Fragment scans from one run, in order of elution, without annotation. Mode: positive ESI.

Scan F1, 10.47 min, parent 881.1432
MEDIUM: 87.045	99.081	137.107	157.124	159.137	166.128	204.152	233.176	291.215	367.269 | TALL: 108.086	115.076	117.091	175.133

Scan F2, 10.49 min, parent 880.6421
SHORT: 173.116 | MEDIUM: 87.044	99.081	115.076	137.108	157.123	166.127	176.137	291.218	309.230 | TALL: 108.086	117.091	175.133	233.174

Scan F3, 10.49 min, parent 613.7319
SHORT: 203.092	247.049	307.107	365.148	389.248	447.292	564.376 | MEDIUM: 174.073	563.378	610.344	611.089 | TALL: 610.083	610.415	610.749

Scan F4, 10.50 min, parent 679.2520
SHORT: 338.109	367.144 | MEDIUM: 337.106	366.142 | TALL: 365.136

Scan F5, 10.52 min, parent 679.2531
SHORT: 115.964	367.143 | MEDIUM: 337.105	338.109	366.140 | TALL: 365.137

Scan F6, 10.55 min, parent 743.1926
MEDIUM: 157.121	232.113	233.175	337.101	409.263	467.819	505.328	679.463 | TALL: 87.045	117.092	174.073	184.073	261.131	438.792

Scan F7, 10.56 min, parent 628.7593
SHORT: 171.107	174.076	223.065	232.115	247.048	261.132	281.053	307.099	355.066	390.208	447.301	625.040	625.395 | TALL: 628.757

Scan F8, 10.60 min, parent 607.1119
MEDIUM: 79.066	87.044	99.080	108.086	115.965	175.131	203.095	355.079	605.408 | TALL: 115.075	117.091	157.123

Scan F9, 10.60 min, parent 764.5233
SHORT: 115.964	117.960	313.204	525.349	661.454	701.243	735.494	745.172 | TALL: 764.524

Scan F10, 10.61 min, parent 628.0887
SHORT: 117.960	191.022	223.067	232.113	267.001	355.072	447.286	505.340	621.420	625.311 | MEDIUM: 174.074	203.093	625.040 | TALL: 628.090

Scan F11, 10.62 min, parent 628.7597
SHORT: 117.091	174.071	175.070	203.092	232.112	261.137	307.105	331.216	365.150	389.253	423.184	505.337	625.034 | TALL: 628.759

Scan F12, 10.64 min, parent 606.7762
MEDIUM: 59.053	97.066	99.080	108.086	115.077	115.964	117.961	119.958	157.126	233.176	291.217 | TALL: 87.045	117.092	175.133

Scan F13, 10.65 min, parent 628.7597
SHORT: 174.073	175.071	191.019	203.091	232.113	233.109	249.064	313.195	389.257	447.292	505.335	563.376	621.418 | TALL: 628.759

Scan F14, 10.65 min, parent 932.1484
SHORT: 99.083	115.964	215.146	447.296	621.412	679.457	738.518	795.542	911.644	930.640 | TALL: 932.145

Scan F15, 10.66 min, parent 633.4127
SHORT: 174.071	249.039	622.427 | MEDIUM: 249.064	307.107	447.295	505.335	563.375	621.423	629.426	629.763	630.426	633.418 | TALL: 630.096

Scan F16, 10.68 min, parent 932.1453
SHORT: 117.094	157.106	175.132	337.104	505.332	563.375	621.424	679.454	737.508	853.582	911.615	929.677	930.636 | TALL: 932.145

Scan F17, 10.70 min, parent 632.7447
SHORT: 630.429 | MEDIUM: 629.094	630.097 | TALL: 629.427	629.763

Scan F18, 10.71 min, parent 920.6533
MEDIUM: 233.174 | TALL: 117.091	157.104	157.122	175.133	186.124	389.252	447.294	505.336	563.378	621.419	679.464	737.506	795.543

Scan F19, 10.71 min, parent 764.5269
SHORT: 99.083	115.965	117.959	157.124	175.134	290.156	447.290	467.810	496.328	525.358	713.394	762.499	762.932 | TALL: 764.523

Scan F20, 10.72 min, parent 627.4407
SHORT: 155.079	175.072	223.067	249.066	261.134	355.072	447.295	542.014	563.381	621.423 | MEDIUM: 174.072	232.115	625.034 | TALL: 624.034

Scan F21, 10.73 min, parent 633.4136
MEDIUM: 174.073	247.046	249.064	307.103	365.143	447.289	505.340	563.377	621.421	629.424	630.432	633.417 | TALL: 629.763	630.095

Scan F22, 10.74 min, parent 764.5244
SHORT: 87.047	99.078	117.960	174.072	203.090	351.233	409.267	409.772	496.334	525.350	554.366	561.372	621.420 | TALL: 764.525

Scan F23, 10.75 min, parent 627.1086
SHORT: 117.091	174.072	203.093	232.114	409.270	447.292	457.991	477.996	541.005	621.420	623.031 | MEDIUM: 542.011	625.038 | TALL: 624.033

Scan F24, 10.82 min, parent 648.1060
SHORT: 175.073	338.109	389.250	621.420 | TALL: 337.105	648.105

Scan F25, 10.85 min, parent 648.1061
SHORT: 117.960	156.079	203.092	232.116	313.202	338.111	389.249	438.296	467.309	563.377	621.417 | MEDIUM: 337.106 | TALL: 648.106

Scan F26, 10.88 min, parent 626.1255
SHORT: 622.031 | MEDIUM: 541.009	624.034 | TALL: 623.032

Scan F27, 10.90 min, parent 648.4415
SHORT: 203.093	204.089	232.112	338.108	389.250	438.291	447.292	467.308	496.330	505.338	563.380	621.412 | MEDIUM: 337.105 | TALL: 648.441

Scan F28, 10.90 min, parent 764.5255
SHORT: 115.075	117.959	175.133	203.095	249.062	467.312	496.334	525.844	554.377	621.426	641.938	679.462	737.494 | TALL: 764.524

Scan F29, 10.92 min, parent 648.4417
SHORT: 117.960	174.073	203.094	337.105	338.109	380.243	389.248	409.265	447.291	563.381	597.312	621.419	622.421 | TALL: 648.441

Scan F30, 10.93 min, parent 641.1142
MEDIUM: 117.091	409.765	429.283	467.811	505.339	525.348 | TALL: 380.247	389.251	409.268	438.288	438.791	447.296	467.307	496.330

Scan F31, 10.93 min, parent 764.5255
SHORT: 232.112	233.177	389.255	409.267	438.289	438.789	447.291	467.310	525.351	584.395	621.421	679.469	737.504 | TALL: 764.527

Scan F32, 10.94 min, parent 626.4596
SHORT: 478.996 | MEDIUM: 541.012	624.034 | TALL: 623.032

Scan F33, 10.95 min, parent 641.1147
MEDIUM: 175.134	313.201	351.223	438.793	467.813	496.329	496.832	525.353 | TALL: 380.247	389.252	409.268	438.288	447.295	467.310

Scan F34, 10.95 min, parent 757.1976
MEDIUM: 380.250	389.249	447.293	467.814	496.835	525.850	554.371	583.390 | TALL: 409.267	438.289	438.792	467.309	496.329	525.350

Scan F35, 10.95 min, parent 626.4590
MEDIUM: 541.011	624.035 | TALL: 623.032

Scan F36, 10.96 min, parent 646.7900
MEDIUM: 117.960	174.072	203.093	232.113	261.137	409.267	438.286	447.294	467.307	496.334	505.334	525.352	621.418 | TALL: 337.106

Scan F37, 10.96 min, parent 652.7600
SHORT: 174.072	247.049	447.298	505.337	563.378	652.766 | MEDIUM: 249.061	338.108	621.418	648.775	649.777 | TALL: 337.106	649.113	649.445

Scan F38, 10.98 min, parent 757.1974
MEDIUM: 117.091	351.226	409.770	525.852 | TALL: 380.245	409.268	438.287	438.791	447.293	467.309	467.812	496.329	525.348	554.375

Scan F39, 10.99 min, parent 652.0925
SHORT: 338.108	648.108	649.778 | MEDIUM: 337.105	649.445 | TALL: 648.442	648.775	649.109

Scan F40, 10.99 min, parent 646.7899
MEDIUM: 117.091	174.070	203.094	380.245	389.251	409.265	438.289	447.297	467.304	505.329	525.348	563.378	621.414 | TALL: 337.106

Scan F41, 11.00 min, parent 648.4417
SHORT: 249.060	331.212	337.105	338.110	380.251	389.250	409.272	438.285	447.297	505.335	563.378	621.417	622.423 | TALL: 648.441

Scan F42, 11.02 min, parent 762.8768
MEDIUM: 365.147	648.099	679.457 | TALL: 157.122	203.094	438.287	447.294	467.306	467.810	496.329	496.826	525.350	583.394	737.501

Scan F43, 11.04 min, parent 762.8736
TALL: 351.225	389.251	409.268	447.295	467.302	496.333	505.337	525.356	554.371	583.392	621.421	679.466	737.506	738.510

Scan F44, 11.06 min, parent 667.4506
SHORT: 117.092	175.135	191.018	203.092	249.063	337.104	365.133	423.183	621.416	648.109	648.447	649.108	664.468 | TALL: 667.452

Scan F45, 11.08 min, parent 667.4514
SHORT: 115.965	117.961	203.089	233.113	261.137	325.209	365.136	367.147	648.101	648.425	648.778	649.111	664.469 | TALL: 667.452

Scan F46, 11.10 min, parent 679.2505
SHORT: 115.964	367.142	648.437	677.447 | MEDIUM: 337.105	338.108	366.139 | TALL: 365.137

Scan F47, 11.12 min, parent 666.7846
SHORT: 115.965	174.072	175.133	203.092	351.231	438.292	505.336	563.376	621.422	648.428	648.773	657.350	663.572 | TALL: 666.781

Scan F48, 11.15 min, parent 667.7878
SHORT: 389.252	438.290	447.292 | TALL: 667.788

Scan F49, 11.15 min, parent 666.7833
SHORT: 233.174	325.202	331.204	365.141	380.240	389.249	409.268	438.289	447.289	505.339	525.348	663.472	664.473 | TALL: 666.781

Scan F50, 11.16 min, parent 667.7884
SHORT: 447.291	496.335	563.378 | TALL: 667.788

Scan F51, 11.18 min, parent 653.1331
SHORT: 99.081	117.091	137.108	157.124	166.129	175.135	331.214	339.108	371.246	505.333	651.577 | MEDIUM: 338.107 | TALL: 337.106

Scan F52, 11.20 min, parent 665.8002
MEDIUM: 380.252	380.748	389.253	409.272	438.292	447.297	467.307	496.333	505.331	662.471	663.467	663.583 | TALL: 621.418	662.578

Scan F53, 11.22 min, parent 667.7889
SHORT: 666.783	667.117	667.650 | TALL: 667.454	667.788	668.123

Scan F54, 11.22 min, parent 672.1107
SHORT: 667.786	669.458 | MEDIUM: 668.122	669.127	672.112 | TALL: 668.456	668.791

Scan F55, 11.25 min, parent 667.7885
SHORT: 666.779	667.116	667.333 | TALL: 667.454	667.788	668.123

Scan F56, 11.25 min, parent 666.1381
MEDIUM: 409.768 | TALL: 380.246	389.250	409.269	438.287	447.293	467.309	505.331	525.350	525.855	563.378	621.416	663.467	664.472

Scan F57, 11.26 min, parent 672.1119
SHORT: 667.792	669.462 | MEDIUM: 668.122	669.126	672.113 | TALL: 668.457	668.792

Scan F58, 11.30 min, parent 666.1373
MEDIUM: 389.253	438.291	439.204	447.292	467.308	496.270	551.329	552.334	607.395	608.396	621.415	663.454	664.465 | TALL: 495.267

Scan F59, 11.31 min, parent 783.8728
SHORT: 337.106	466.303	496.334	667.454	667.787	668.122	764.194	764.532	764.867	765.193	780.651	781.184	782.206 | TALL: 783.872

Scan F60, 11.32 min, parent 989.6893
SHORT: 667.795	668.125 | TALL: 989.686

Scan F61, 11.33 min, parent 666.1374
MEDIUM: 409.268	438.293	438.793	439.203	447.295	467.312	496.264	552.326	563.378	607.397	621.415	663.459 | TALL: 495.269	551.328

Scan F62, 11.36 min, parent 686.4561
SHORT: 247.046	337.105	668.460	668.789 | MEDIUM: 667.455	667.789	668.122 | TALL: 686.463

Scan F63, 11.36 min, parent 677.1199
SHORT: 90.979	338.108	379.237	408.762	437.784	445.284	466.300	661.454	661.780	662.103 | MEDIUM: 337.107	366.140 | TALL: 365.137	677.118

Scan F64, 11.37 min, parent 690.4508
SHORT: 668.790	688.470 | MEDIUM: 667.455	668.122	668.458	687.804	688.135 | TALL: 667.789	686.801	687.135	687.469

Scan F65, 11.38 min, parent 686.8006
SHORT: 117.958	380.252	389.254	438.790	496.327	647.631	668.119	668.462	668.782	669.125	684.579 | MEDIUM: 667.455	667.790 | TALL: 686.801

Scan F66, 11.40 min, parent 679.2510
SHORT: 338.109	380.242	408.253	438.289	467.311	496.326	661.452	662.117 | MEDIUM: 337.106	366.140 | TALL: 365.136	676.784	677.119	677.457

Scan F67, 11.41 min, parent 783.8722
SHORT: 409.278	467.308	496.337	496.834	525.361	667.453	668.125	764.182	764.530	764.854	765.191	781.192	782.183 | TALL: 783.873

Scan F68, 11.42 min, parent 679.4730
SHORT: 117.092	338.111	437.275	438.291	447.286	467.310 | MEDIUM: 337.106	366.145	661.785	677.790 | TALL: 365.136	676.785	677.119	677.454

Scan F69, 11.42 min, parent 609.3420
SHORT: 161.017	175.034	337.106 | MEDIUM: 607.325 | TALL: 609.341

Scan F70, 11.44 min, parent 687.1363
SHORT: 380.249	667.452	667.787	668.124	668.460	685.438 | TALL: 687.136

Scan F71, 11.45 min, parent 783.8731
SHORT: 337.107	675.573	686.793	764.188	764.528	764.861	781.197	781.564	782.199 | TALL: 783.874

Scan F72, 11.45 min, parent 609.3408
SHORT: 129.991	338.107	606.908 | MEDIUM: 607.327 | TALL: 609.339

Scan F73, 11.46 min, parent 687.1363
SHORT: 667.454	667.784	668.124	685.438 | TALL: 687.135

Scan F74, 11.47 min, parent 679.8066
MEDIUM: 337.105	366.141	380.245	409.265	438.285	447.294	467.306	496.834	677.789	678.122 | TALL: 365.137	676.785	677.121	677.456

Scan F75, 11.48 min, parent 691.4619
SHORT: 687.132	688.812 | MEDIUM: 667.459	667.785	668.122	687.467	688.474	691.459 | TALL: 687.802	688.137

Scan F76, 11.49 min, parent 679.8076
MEDIUM: 337.104	380.246	389.255	409.267	409.767	438.290	447.294	467.309	496.330	677.457	677.791 | TALL: 365.137	676.785	677.122

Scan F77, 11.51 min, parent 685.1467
MEDIUM: 661.448	679.460 | TALL: 389.256	409.269	438.292	438.790	447.292	467.311	496.328	554.372	621.428	667.447	667.779

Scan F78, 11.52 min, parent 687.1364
SHORT: 685.434 | TALL: 687.135

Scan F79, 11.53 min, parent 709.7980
SHORT: 366.142	686.131	706.819	707.169	707.616	708.170 | MEDIUM: 365.135	687.805	688.139 | TALL: 686.801	687.135	687.468

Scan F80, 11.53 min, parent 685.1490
TALL: 313.197	389.249	409.270	438.290	438.786	447.294	448.298	496.332	525.353	554.368	563.381	583.390	621.419	679.457

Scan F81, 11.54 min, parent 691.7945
SHORT: 667.457	667.789	687.136	687.468 | MEDIUM: 687.801	688.806	691.796 | TALL: 688.139	688.475

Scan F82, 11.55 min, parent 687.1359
SHORT: 685.437 | TALL: 687.136

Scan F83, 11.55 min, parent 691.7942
SHORT: 667.455	687.139	689.145 | MEDIUM: 687.470	687.806	688.808	691.797 | TALL: 688.141	688.473

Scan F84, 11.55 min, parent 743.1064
SHORT: 129.989	686.464 | MEDIUM: 687.804	688.146 | TALL: 686.801	687.137	687.467

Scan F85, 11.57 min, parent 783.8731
SHORT: 438.288	467.307	686.805	687.134	687.466 | TALL: 783.873

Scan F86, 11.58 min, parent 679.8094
MEDIUM: 117.092	337.105	389.252	409.767	438.794	447.296	467.812	496.334	525.350	525.850 | TALL: 365.136	409.267	438.290	467.308

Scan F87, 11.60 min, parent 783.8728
SHORT: 686.801	687.137	687.468	781.186 | TALL: 783.873

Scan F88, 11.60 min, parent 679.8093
MEDIUM: 117.091	409.771	467.812 | TALL: 337.105	365.136	380.247	389.252	409.268	438.290	438.789	447.294	467.309	496.330	496.835

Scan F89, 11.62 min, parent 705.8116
SHORT: 226.950	688.137 | MEDIUM: 365.139	687.805	705.813 | TALL: 686.800	687.136	687.469

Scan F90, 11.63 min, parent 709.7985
SHORT: 365.136	706.147	706.815	707.158 | MEDIUM: 687.805	688.136	706.483 | TALL: 686.801	687.135	687.470

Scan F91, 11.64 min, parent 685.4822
TALL: 409.267	409.765	438.289	447.296	467.306	496.329	496.831	525.854	563.372	621.425	679.458	681.819	682.151	682.467

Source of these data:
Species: Homo sapiens
Mass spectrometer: maXis
Preparation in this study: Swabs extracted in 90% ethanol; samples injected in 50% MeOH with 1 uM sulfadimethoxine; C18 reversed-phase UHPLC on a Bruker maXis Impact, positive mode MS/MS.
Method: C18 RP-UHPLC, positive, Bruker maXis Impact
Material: rectal swab
Treatment: after probiotic supplement
Clinical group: pregnant
Title: Seed - Probiotic Supplement During Pregnancy
